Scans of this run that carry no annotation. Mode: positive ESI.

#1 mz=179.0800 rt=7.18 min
strong (>30%): 161.061
medium (5-30%): 133.065 118.040 162.063 89.038 134.067
weak (<5%): 103.052 138.029 163.061 92.026 105.069 129.047 90.047 91.052

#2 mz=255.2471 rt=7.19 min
strong (>30%): 219.210 135.116 149.133 237.222 163.148 121.101 153.127
medium (5-30%): 111.116 139.113 107.084 177.165 220.214 125.096 109.103

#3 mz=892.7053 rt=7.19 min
strong (>30%): 639.417 227.125 457.315 638.416 327.165 311.290 179.071 310.182 133.087 170.999 209.123 137.061 199.024 280.114

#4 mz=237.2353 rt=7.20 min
strong (>30%): 219.211 135.116 121.100 220.214 149.133
medium (5-30%): 109.103 123.116 95.085 163.150 137.130 127.111 177.165 141.127 111.117

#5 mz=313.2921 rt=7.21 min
strong (>30%): 311.164 135.046 161.097
medium (5-30%): 149.059 239.237 177.055 118.076 257.246 162.100 255.099 271.229 123.117 133.103 293.184

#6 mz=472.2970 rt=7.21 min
strong (>30%): 199.170 111.117
medium (5-30%): 257.081 91.055 200.172 112.119
weak (<5%): 391.340 107.082 342.285 455.344 285.250 438.361 105.075 149.023

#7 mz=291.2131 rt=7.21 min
strong (>30%): 161.059 179.069
medium (5-30%): 133.065 162.062 103.054 118.041 134.069
weak (<5%): 180.071 109.099 104.061 274.186 119.084 201.116 261.147

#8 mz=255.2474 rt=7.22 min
strong (>30%): 219.211 237.220 149.132 135.117 121.102 139.111 167.143
medium (5-30%): 220.213 153.128 163.148 125.096 109.102 137.132 97.102

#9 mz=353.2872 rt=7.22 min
strong (>30%): 313.176 217.035
medium (5-30%): 311.141 351.210 311.181 116.984 153.094 200.010 205.057 155.010 118.980 137.101 148.982 153.996

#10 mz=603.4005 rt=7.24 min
strong (>30%): 313.177 314.181
medium (5-30%): 331.188 315.185 332.184 365.141 568.447 202.028 409.739 311.264 174.012 393.361 411.366 484.377

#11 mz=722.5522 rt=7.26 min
strong (>30%): 718.563 719.573 311.299 720.976 720.490 117.095 133.084 265.162 95.085 125.131 131.110 243.137 242.254 254.149

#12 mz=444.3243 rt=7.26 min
strong (>30%): 347.316
medium (5-30%): 151.097 348.319 133.085
weak (<5%): 285.278 427.337 197.223 349.322

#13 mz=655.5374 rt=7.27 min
strong (>30%): 133.086 177.113 285.277 353.214 265.166 311.295
medium (5-30%): 309.189 146.092 179.125 460.283 459.280 435.929 315.665 360.899

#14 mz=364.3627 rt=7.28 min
strong (>30%): 151.097 347.314 163.075 213.057 179.126 133.088 218.031 92.058 112.086 117.034 163.143 166.000 199.100 287.280

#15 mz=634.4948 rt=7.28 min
strong (>30%): 177.110 232.128 146.093 631.512 614.481 102.066 133.086 221.139 117.091 303.676 426.684 488.736 168.111 190.125

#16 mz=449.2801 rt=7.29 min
strong (>30%): 369.296
medium (5-30%): 370.299 239.146 435.369 371.302
weak (<5%): 367.184 447.302 447.335

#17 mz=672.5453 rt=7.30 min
strong (>30%): 655.500
medium (5-30%): 133.083 353.264 342.390 656.503 111.083 311.255 469.334 173.119 402.276 384.192 120.092 446.276 105.073

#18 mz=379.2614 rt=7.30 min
strong (>30%): 250.087
medium (5-30%): 232.076 251.089 204.080 203.073 177.069 233.078

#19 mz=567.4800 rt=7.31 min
strong (>30%): 133.085 371.228 177.112 285.279 329.304 117.089 221.140
medium (5-30%): 141.163 286.280 178.116 372.231 284.269 565.333 197.226

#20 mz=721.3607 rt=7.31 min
strong (>30%): 250.086 232.074 105.032 204.082
medium (5-30%): 365.138 133.085 177.091 123.043 178.096 251.093 233.082 345.125 718.361 358.293

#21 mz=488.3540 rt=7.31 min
strong (>30%): 391.342
medium (5-30%): 392.344 195.122 408.363 225.221
weak (<5%): 243.230 393.349 470.341 226.226 137.135 455.332 177.114 409.365

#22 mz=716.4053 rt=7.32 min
strong (>30%): 177.092
medium (5-30%): 377.197 105.033 577.300 378.199 699.348 123.044 178.095 713.439 354.292 590.384 339.288 506.255 355.260

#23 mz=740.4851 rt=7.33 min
strong (>30%): 250.087 232.075 384.193
medium (5-30%): 379.238 362.210 251.091 379.280 233.079 380.242 204.079 105.034 363.215 207.082
weak (<5%): 385.200

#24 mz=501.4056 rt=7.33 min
strong (>30%): 141.113 481.401
medium (5-30%): 112.087 142.116 405.360 499.409 498.423 499.373 113.088 146.094 406.354 451.178 177.096 294.141

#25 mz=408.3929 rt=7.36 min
strong (>30%): 391.340 195.123
medium (5-30%): 392.346 177.114 133.088 285.274 367.188 196.125 198.231 107.075 111.120 360.328 233.041 268.074

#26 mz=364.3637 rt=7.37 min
strong (>30%): 151.097 347.315 133.086
medium (5-30%): 348.319 250.091 232.081 163.072 107.072 285.275 242.260 151.047 165.115 167.029 349.334

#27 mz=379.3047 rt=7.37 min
strong (>30%): 250.086 98.004 207.127 251.093 121.101 261.228 106.039 376.782 232.074 203.072 334.174 123.118 149.133 159.121

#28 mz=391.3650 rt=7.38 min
strong (>30%): 195.123 133.086
medium (5-30%): 177.109 285.280 107.070 151.098 196.127 295.259 134.090
weak (<5%): 178.121 117.092 197.227 286.277 127.146

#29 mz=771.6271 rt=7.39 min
strong (>30%): 173.153 231.194 115.113
medium (5-30%): 175.133 347.277 133.086 289.236 174.154 177.109 290.233 117.093 291.222 213.130 235.811

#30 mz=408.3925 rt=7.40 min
strong (>30%): 391.341 195.123
medium (5-30%): 392.345 133.085 177.112 196.125
weak (<5%): 285.278 347.316 393.349 151.096 241.248

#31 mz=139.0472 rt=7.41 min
strong (>30%): 121.028
medium (5-30%): 122.030 97.990
weak (<5%): 112.084

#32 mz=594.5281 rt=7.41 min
strong (>30%): 145.123
medium (5-30%): 146.125 217.179 289.237 361.292 577.462 433.359 290.241 168.107 195.122 95.087 433.333 214.167 472.199

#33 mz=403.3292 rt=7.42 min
strong (>30%): 171.138 401.414
medium (5-30%): 382.404 383.409 171.163 385.344 400.417 172.142 260.207 296.153 130.047 365.409 386.355 155.104

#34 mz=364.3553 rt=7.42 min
strong (>30%): 151.096 347.318
medium (5-30%): 133.088 327.289 253.253 328.293 197.223 135.101 123.122 91.052 152.100 155.183 252.104 105.033

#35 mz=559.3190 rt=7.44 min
strong (>30%): 141.110 481.424 259.121 479.326 538.506 347.250 285.242 313.279 323.273 435.228 309.273 315.249 480.421 525.383

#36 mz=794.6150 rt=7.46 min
strong (>30%): 790.610 791.631
medium (5-30%): 563.388 792.602 792.452 774.589 792.534 115.112 305.133 371.233 485.301 781.524 782.878 387.234

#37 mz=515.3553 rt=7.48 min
strong (>30%): 435.368 239.147 436.369
medium (5-30%): 513.351 177.091 221.142 329.305 177.112 482.351 455.101 437.363 267.281 397.267 371.259

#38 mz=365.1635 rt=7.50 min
strong (>30%): 243.098 348.331 347.315 337.197 149.024 119.082 210.895 363.384
medium (5-30%): 156.115 324.651 325.161 363.284

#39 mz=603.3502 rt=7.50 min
strong (>30%): 483.363 256.166 214.121 130.101 195.058 492.100 524.455 523.366 228.204
medium (5-30%): 239.091 337.112 500.363 133.087 199.094

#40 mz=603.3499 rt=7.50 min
strong (>30%): 483.366 142.937 524.450
medium (5-30%): 601.404 285.168 393.298 523.358 499.368 177.115 239.090 212.987 366.228 513.164 321.235

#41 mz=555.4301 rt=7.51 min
strong (>30%): 479.397 439.339 473.322 309.271 310.284 283.168 414.756 537.429
medium (5-30%): 265.144 301.163 552.314 194.121 227.166 468.783

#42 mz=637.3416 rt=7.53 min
strong (>30%): 337.024 581.242 501.377 147.114
medium (5-30%): 227.044 582.247 583.244 260.994 358.275 635.448 352.215 373.901 133.091 265.814

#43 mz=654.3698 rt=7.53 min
strong (>30%): 637.308 638.308 337.026
medium (5-30%): 525.178 147.117 337.104 639.319 133.087 221.138 338.105 469.125 146.101 293.187 525.214

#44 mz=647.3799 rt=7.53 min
strong (>30%): 527.389 528.396 239.088 567.384
medium (5-30%): 265.104 243.155 221.139 142.938 195.061 529.405 480.343 151.030 645.421 285.128

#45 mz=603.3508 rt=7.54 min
strong (>30%): 142.937 523.418 483.369 239.087 524.443 347.260 484.372 523.355 243.118 526.459 199.092 499.368 285.275 240.089

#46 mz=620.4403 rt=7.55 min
strong (>30%): 540.445 545.402 523.420
medium (5-30%): 541.449 524.423 542.455 133.087 435.373 124.994 199.131 609.360 543.438 329.312 307.147

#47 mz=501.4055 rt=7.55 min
strong (>30%): 439.355 119.090 499.371 249.176 309.287 177.091 188.119 399.764 154.048 201.159 121.099 191.177 203.183 294.714

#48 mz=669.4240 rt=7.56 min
strong (>30%): 589.429 590.430 283.263
medium (5-30%): 545.400 653.483 591.437 546.406 654.488 584.475 586.481 284.273 421.272 280.058
weak (<5%): 661.940

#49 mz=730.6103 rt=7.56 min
strong (>30%): 633.454 634.459
medium (5-30%): 635.459 615.448 713.541 277.108 299.288 589.430 648.346 714.537 177.111 636.480 647.342 227.125

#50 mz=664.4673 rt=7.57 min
strong (>30%): 584.473 585.481 589.427
medium (5-30%): 567.448 568.448 586.477 587.479 133.086 609.458 89.061 661.480 167.106 661.362
weak (<5%): 371.237

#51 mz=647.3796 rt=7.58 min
strong (>30%): 527.393 567.448 337.102 142.937
medium (5-30%): 528.392 568.473 371.226 239.089 523.362 530.394 195.064 455.339 645.437 256.086

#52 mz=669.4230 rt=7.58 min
strong (>30%): 589.428 590.430
medium (5-30%): 283.264 591.437 568.460 545.402
weak (<5%): 586.475 585.469 592.448 667.479 284.262 569.459 587.488 659.466

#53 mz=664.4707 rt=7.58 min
strong (>30%): 584.472 585.477
medium (5-30%): 589.428 567.445 586.485 568.451 661.472 285.274 221.135 569.443
weak (<5%): 117.085 144.097 613.932 153.099

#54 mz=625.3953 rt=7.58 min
strong (>30%): 545.404
medium (5-30%): 283.262 546.405 609.452 284.266 117.087 623.380 547.406
weak (<5%): 236.123 133.083 360.242 112.091 168.107 173.093

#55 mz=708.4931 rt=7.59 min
strong (>30%): 628.500
medium (5-30%): 611.473 629.500 365.134 633.459 612.495 630.507 705.391 366.141 112.084 207.035 613.474 269.156 694.562

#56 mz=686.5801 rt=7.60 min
strong (>30%): 589.429 590.433
medium (5-30%): 669.515 571.417 591.433 605.403 243.150 343.323 680.984 265.161 391.282 606.406 221.137 671.517

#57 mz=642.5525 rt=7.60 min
strong (>30%): 625.491 626.493 177.112 343.315 221.136
medium (5-30%): 265.163 111.120 211.241 415.253 627.492 193.075 251.203 361.741 115.114

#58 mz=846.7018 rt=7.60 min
strong (>30%): 173.153 231.192 829.626
medium (5-30%): 765.539 347.272 830.637 155.108 382.204 721.506 291.233 779.399 124.996 290.243 289.235

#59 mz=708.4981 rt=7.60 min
strong (>30%): 628.499 629.503
medium (5-30%): 633.451 365.136 611.472 630.496 612.467 705.505 612.489 680.451 331.949 98.061
weak (<5%): 174.143 283.261

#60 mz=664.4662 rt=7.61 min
strong (>30%): 584.474
medium (5-30%): 585.474 589.430 567.442 659.472 586.481 659.973 661.469 662.492 243.152 661.514 658.966 437.333 124.991

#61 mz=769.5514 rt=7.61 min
strong (>30%): 672.525 677.480 673.526
medium (5-30%): 674.529 133.083 766.442 259.226
weak (<5%): 413.296 441.233 655.492 678.478 672.931 675.545 133.113

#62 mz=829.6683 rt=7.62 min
strong (>30%): 173.154 309.279 231.195 115.112
medium (5-30%): 310.280 291.215 441.222 419.247 175.133 289.234 339.286 174.157 340.286 811.576

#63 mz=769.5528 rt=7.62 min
strong (>30%): 672.523 441.224 677.482 673.526
medium (5-30%): 309.275 142.937 442.232 556.305 505.357 361.277 517.329 674.530 675.538 334.335

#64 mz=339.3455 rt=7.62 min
strong (>30%): 337.103
medium (5-30%): 303.303 153.129 239.234 332.233 163.078 167.108 294.230 313.212 97.102 155.148 183.089 303.232 314.670

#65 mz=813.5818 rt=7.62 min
strong (>30%): 716.551 721.506 485.251 441.224
medium (5-30%): 717.556 339.287 442.229 309.280 310.284 457.200 177.096 142.937 317.301 405.288

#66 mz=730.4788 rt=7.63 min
strong (>30%): 633.453 634.458
medium (5-30%): 615.443 435.212 726.432 175.138 711.565 635.464 482.294 710.537 636.466 181.155 339.284 453.212

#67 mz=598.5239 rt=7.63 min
strong (>30%): 581.461 582.466
medium (5-30%): 299.297 177.113 371.229 133.086 255.270 265.161 221.138 583.467 493.398 596.426 353.219 515.394

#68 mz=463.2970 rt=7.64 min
strong (>30%): 383.313
medium (5-30%): 339.286 384.316 419.242
weak (<5%): 340.288 152.100 385.318 445.363

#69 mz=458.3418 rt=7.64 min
strong (>30%): 151.097 361.333 362.333
medium (5-30%): 231.053 313.278 133.085 189.168 425.319 215.127 455.333 177.976 85.103 141.162 285.191

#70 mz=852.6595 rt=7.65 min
strong (>30%): 848.656 849.657 441.227 339.287 850.662 173.154 475.200
medium (5-30%): 419.247 442.228 435.208 443.227 751.511 231.196 215.162

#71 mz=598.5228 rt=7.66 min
strong (>30%): 581.465 582.466 177.113
medium (5-30%): 592.929 480.800 265.163 593.430 133.085 371.227 309.189 493.411 313.308 199.131 109.105

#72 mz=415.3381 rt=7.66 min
strong (>30%): 317.306 397.261 339.287 334.332 175.134
medium (5-30%): 318.309 291.216 115.112 335.334 233.175 398.264 107.070 396.429 117.090

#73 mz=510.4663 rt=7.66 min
strong (>30%): 493.410
medium (5-30%): 283.176 494.413 299.295 177.112 495.415 133.086 221.137 211.241 405.355 383.311 371.249 507.321
weak (<5%): 257.244

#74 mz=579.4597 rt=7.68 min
strong (>30%): 571.417 570.910 117.096 573.391 134.086 133.084 408.316 577.412 377.218 571.914
medium (5-30%): 95.087 199.092 215.124 120.079

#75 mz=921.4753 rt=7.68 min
strong (>30%): 789.991 677.979 565.964 321.929 453.949
medium (5-30%): 177.092 451.949 433.940 545.959 678.969 790.999 339.945 250.912 441.218

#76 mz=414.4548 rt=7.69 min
strong (>30%): 396.421 107.070 317.306 397.423
medium (5-30%): 117.092 318.304 187.027 334.322 397.259 412.310 175.130 378.413 398.424 366.414

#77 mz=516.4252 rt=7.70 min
strong (>30%): 435.208 233.123 105.033 145.124 113.133 243.158 513.356 199.111 229.145 283.189 453.207 505.380 211.210 377.199

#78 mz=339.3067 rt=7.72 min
strong (>30%): 337.105
medium (5-30%): 97.102 107.071 163.083 305.167 165.010 325.267 209.192 151.820 171.032 105.031

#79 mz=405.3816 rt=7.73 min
strong (>30%): 195.122 133.086
medium (5-30%): 177.112 151.095 361.327 196.126 107.071 299.296 403.267 211.242 197.121 141.163 155.180 129.023

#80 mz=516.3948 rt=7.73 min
strong (>30%): 504.873 513.386 505.376 507.352 513.888 514.390 505.875
medium (5-30%): 133.086 313.272 506.380 507.852 89.060 396.229 177.094

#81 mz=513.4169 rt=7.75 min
strong (>30%): 504.870 505.375 507.349 505.880
medium (5-30%): 507.849 511.345 502.877 483.367 503.879 392.756 481.344 221.144 232.135 491.831

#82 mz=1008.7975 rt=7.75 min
strong (>30%): 1004.743 1005.740 991.716 129.069 987.715 1004.622 212.101 314.130 1006.744 209.160 363.229 980.677 993.708 111.114

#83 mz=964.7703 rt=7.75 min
strong (>30%): 133.086 948.690 117.095 523.361 493.376 177.110 922.005 947.699 313.314 962.607 389.754 434.291 485.245 189.091

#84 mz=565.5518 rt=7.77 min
strong (>30%): 265.252 283.263
medium (5-30%): 247.242 266.255 309.276 529.498 121.100 149.133 547.412 199.167 284.267 135.116 209.187 227.202

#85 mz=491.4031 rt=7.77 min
strong (>30%): 482.861 483.361 485.340
medium (5-30%): 485.840 133.087 362.221 175.142 232.132 483.863 486.344 475.373 207.095 451.350 489.367

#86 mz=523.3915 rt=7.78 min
strong (>30%): 521.346 309.277
medium (5-30%): 521.216 479.396 503.397 310.281 485.259 267.122 283.175 315.292 107.082 141.162 479.349 489.357

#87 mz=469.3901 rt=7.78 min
strong (>30%): 460.846 461.348 463.326
medium (5-30%): 461.849 340.208 463.830 363.790 133.087 351.202 467.329 188.127 339.717 351.703 462.354

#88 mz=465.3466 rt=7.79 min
strong (>30%): 340.208 313.266 384.320 383.311 166.092 144.077 116.083 199.120 460.852 238.263 210.087 254.146 349.222 438.248

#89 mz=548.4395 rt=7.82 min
strong (>30%): 539.894 540.400 542.372
medium (5-30%): 471.369 427.335 546.258 414.764 541.402 542.877 466.409 546.421 133.083 545.366 511.423

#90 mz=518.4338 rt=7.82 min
strong (>30%): 483.368 227.128 313.274 484.373
medium (5-30%): 245.138 481.350 243.122 314.273 228.131 482.355 285.207 177.089 229.133 244.126

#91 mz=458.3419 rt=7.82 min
strong (>30%): 361.332 151.095
medium (5-30%): 362.335 133.087 363.335 378.356
weak (<5%): 188.129 314.277 206.141 189.162 300.291 211.245 313.276 195.181

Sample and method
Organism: Homo sapiens
Instrument: maXis
This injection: material: skin swab
Title: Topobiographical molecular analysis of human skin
